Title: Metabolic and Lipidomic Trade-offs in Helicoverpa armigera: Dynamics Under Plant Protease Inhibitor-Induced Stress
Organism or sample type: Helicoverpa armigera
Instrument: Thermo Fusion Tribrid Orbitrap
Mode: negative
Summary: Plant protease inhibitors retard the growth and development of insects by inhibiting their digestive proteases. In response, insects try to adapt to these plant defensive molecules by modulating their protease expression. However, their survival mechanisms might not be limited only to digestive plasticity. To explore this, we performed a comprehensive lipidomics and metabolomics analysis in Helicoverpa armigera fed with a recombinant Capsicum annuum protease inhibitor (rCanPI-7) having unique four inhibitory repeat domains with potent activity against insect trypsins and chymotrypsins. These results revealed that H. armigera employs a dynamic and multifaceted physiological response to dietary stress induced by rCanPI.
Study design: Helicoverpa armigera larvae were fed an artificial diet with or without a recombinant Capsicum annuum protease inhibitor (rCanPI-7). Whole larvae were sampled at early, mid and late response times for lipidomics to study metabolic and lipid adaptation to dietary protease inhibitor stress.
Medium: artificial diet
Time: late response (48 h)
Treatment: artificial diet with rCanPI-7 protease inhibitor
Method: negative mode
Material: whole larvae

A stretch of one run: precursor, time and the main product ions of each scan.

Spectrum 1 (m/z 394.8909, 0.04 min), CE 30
102.9487 194
112.9856 39
136.9097 31
146.9386 999
190.9285 419

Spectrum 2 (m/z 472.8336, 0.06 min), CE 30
102.9487 152
146.9385 999
190.9284 549

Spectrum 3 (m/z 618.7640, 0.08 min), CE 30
102.9482 209
146.9385 999
190.9285 979
246.7305 71
428.9909 82
561.1555 89

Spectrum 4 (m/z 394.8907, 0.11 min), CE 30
102.9486 171
112.9855 45
136.9095 21
146.9385 999
190.9284 500

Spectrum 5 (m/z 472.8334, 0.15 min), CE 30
102.9487 162
142.1607 30
146.9385 999
190.9284 589
190.9620 28
195.2013 30
299.7870 28

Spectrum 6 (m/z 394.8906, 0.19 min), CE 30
102.9487 175
112.9855 42
146.9385 999
174.9561 23
190.9284 470

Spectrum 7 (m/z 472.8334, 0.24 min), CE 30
82.1163 70
102.9484 178
116.1138 77
139.1149 64
146.9385 999
174.9556 97
190.9284 514

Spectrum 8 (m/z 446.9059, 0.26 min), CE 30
79.9618 33
146.9606 70
174.9560 999
242.9434 104
332.9609 44
385.3245 37
392.1523 43
443.9495 37

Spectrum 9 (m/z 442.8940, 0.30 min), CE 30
102.9568 999
106.0979 77
106.9670 117
112.9853 326
119.9222 98
170.8703 171
180.0155 104
202.9398 120
205.8940 89
377.6892 96

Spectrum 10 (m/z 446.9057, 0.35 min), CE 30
146.9611 44
158.9790 29
174.9560 999
242.9430 122
262.8323 29
274.1067 29

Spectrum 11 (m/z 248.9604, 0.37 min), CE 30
92.9197 80
98.0754 44
112.9855 999
132.8481 39
136.9097 44
180.9119 50

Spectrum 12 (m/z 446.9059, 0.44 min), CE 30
103.9658 22
134.1346 25
143.9054 24
146.9609 49
155.8095 22
174.9560 999
180.8997 25
242.9441 94

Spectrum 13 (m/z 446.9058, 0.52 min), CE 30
91.9813 38
112.0039 37
146.9607 53
174.9559 999
242.9427 69
299.1077 38

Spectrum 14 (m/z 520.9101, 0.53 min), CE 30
89.0244 47
101.0244 85
102.1332 44
140.9125 58
151.0399 999
161.0460 58
166.1117 49
167.8226 58
171.0189 52
172.0924 58
221.0680 48
238.1257 45
244.2562 51
245.1743 46
269.0335 64
269.8680 49
354.2794 58
498.4421 56

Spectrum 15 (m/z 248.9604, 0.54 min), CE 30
89.9678 49
94.0463 50
114.9491 118
117.8556 53
123.0448 111
130.9160 53
143.9227 50
151.0399 999
167.0344 111
169.0504 192
237.9539 58
246.9598 50

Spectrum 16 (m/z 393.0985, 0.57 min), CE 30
78.9187 540
78.9589 999
89.9986 32
96.9696 238
112.9851 137
126.9050 451
131.8524 38
135.0293 39
151.0404 49
162.9050 40
167.0346 139
168.0384 109
187.1089 40
198.0413 37
223.0018 37
224.2744 36
241.0121 371
261.2313 31
312.8400 36
357.1795 47
382.2018 31
393.0971 44

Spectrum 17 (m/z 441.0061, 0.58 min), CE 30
126.9045 999

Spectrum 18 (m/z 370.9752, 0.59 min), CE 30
126.9050 999

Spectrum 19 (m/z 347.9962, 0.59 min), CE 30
112.9854 51
126.9050 999
180.0666 53
288.0724 38

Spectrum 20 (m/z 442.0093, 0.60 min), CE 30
126.9050 999
128.0352 370

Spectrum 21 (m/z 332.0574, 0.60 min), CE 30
87.0087 34
103.0036 47
112.9854 999
116.0350 21
126.9050 180
128.0350 21
146.0459 70
164.0581 31
174.0408 88
176.0570 58
178.0720 41
180.0667 82
202.0483 25
206.0672 94
234.0620 295
294.0836 21

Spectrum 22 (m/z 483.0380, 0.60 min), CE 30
78.9587 44
112.9855 40
121.0679 25
126.9050 999
145.0618 115
152.9955 76
167.0206 24
168.0664 44
171.0064 162
218.0221 60
218.9944 28
316.1560 22
391.1895 157
405.3122 27
446.4246 28

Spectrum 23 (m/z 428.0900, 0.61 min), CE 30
112.9851 999
113.9888 145

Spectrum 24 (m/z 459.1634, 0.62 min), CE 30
109.0407 31
127.0512 201
128.0352 44
145.0617 999

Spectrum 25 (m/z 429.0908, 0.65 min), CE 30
112.9854 999
113.9888 100
114.0559 136
114.9896 151
115.0592 55
145.0617 40
190.0508 27
313.0568 21

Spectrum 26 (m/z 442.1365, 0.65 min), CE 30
126.9050 324
128.0352 999

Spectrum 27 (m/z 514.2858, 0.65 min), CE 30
104.0352 5
112.9854 15
126.9050 6
130.0873 9
145.0618 20
167.0349 6
190.0511 7
200.0929 137
438.1997 5
470.2992 9
514.2845 999

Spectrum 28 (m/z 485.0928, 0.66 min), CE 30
78.9587 56
89.0240 38
112.9853 44
114.0557 41
117.0192 45
124.0762 21
128.0350 28
128.9595 999
130.0862 24
134.0470 24
135.0296 44
145.0618 171
167.0349 71
171.0064 191
171.0657 31
171.0774 246
180.0662 61
218.0229 40
257.2654 22
261.8397 23
265.7648 25
270.1276 24
327.1637 24
355.1243 96

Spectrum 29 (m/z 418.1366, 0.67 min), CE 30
104.0352 999

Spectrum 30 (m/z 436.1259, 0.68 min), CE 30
122.0245 999
145.0616 25

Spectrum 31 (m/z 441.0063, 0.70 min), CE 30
126.9050 999
145.0616 26

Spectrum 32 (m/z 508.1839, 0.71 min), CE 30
123.0451 43
158.0821 21
194.0822 999
311.2229 80

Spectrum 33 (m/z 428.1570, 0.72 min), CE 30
89.0245 22
112.9854 999
113.9888 146
114.0559 187

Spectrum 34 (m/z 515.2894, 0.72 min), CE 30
164.0715 7
165.0405 5
167.0346 13
184.0615 6
200.0931 15
201.0878 6
201.0966 7
201.1133 33
201.1243 8
515.2877 999

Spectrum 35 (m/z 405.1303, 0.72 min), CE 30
89.0243 999
90.0277 194
91.0285 221
154.0618 27
200.0925 23

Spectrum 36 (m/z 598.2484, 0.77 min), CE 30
312.2260 23
514.2842 999
538.3066 24

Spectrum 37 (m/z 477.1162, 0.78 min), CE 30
126.9049 999
163.0610 31

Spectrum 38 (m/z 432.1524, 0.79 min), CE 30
117.0553 27
118.0508 999

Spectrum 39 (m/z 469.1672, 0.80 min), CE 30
118.0507 42
119.0348 245
137.0354 37
138.0391 20
154.0621 999
155.0590 59
155.0654 402
423.2775 25

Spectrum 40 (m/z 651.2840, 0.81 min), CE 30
301.0717 999

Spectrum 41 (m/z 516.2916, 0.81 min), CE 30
80.1018 10
128.9153 9
141.8244 9
154.0622 15
186.1125 10
201.1135 18
202.1088 22
271.7824 11
329.2337 12
516.2861 999

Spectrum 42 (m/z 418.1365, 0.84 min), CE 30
78.9586 50
104.0352 999
152.0528 20
214.1444 42
226.1805 38
236.1657 22
244.1556 20
254.1765 50
272.1861 37
372.2751 34

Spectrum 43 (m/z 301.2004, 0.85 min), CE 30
143.0714 30
182.0372 25
183.1028 28
211.0401 428
224.0480 180
225.0558 51
239.0713 43
241.0508 348
242.0585 392
253.0509 23
255.0663 85
269.0457 999
281.0454 45
283.0613 246
301.2022 55

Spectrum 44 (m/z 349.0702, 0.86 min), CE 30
78.9588 672
95.0495 117
112.9852 224
122.0721 598
151.0397 475
154.0621 999
166.0617 314
202.9738 136
218.2668 120
247.8985 117

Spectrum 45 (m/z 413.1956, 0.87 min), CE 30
171.1026 88
211.1339 88
229.1445 88
329.2333 999

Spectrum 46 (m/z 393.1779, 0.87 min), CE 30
78.9589 999
96.9695 287
333.0769 54
361.0719 35
375.0870 56

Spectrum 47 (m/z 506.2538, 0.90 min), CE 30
78.9587 59
85.0472 43
117.9000 47
152.9957 69
154.0621 999
155.1074 90
171.1022 136
181.1230 58
182.9056 49
185.1176 51
192.0879 119
195.1031 50
196.0377 121
203.8382 46
206.7873 52
209.1183 294
210.1046 53
214.0485 130
236.2049 57
247.2064 113
291.1964 874
309.2074 383
422.2748 74
425.9247 46
458.1668 46
506.2530 114

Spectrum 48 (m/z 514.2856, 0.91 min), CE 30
100.9330 12
146.0455 6
154.0616 7
158.9751 7
180.9738 5
200.1287 7
232.8024 5
300.3539 5
326.9842 5
331.2498 30
514.2844 999

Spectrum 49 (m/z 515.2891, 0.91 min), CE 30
100.9332 31
101.0979 15
112.9852 21
145.0616 19
151.1511 16
154.0619 42
165.0401 27
203.7707 17
209.1155 14
254.0811 15
257.1759 45
332.2527 22
441.2956 24
515.2875 999

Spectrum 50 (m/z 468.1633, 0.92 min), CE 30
93.0456 25
137.0354 32
154.0621 999

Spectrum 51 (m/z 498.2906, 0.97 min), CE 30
330.2379 6
498.2897 999
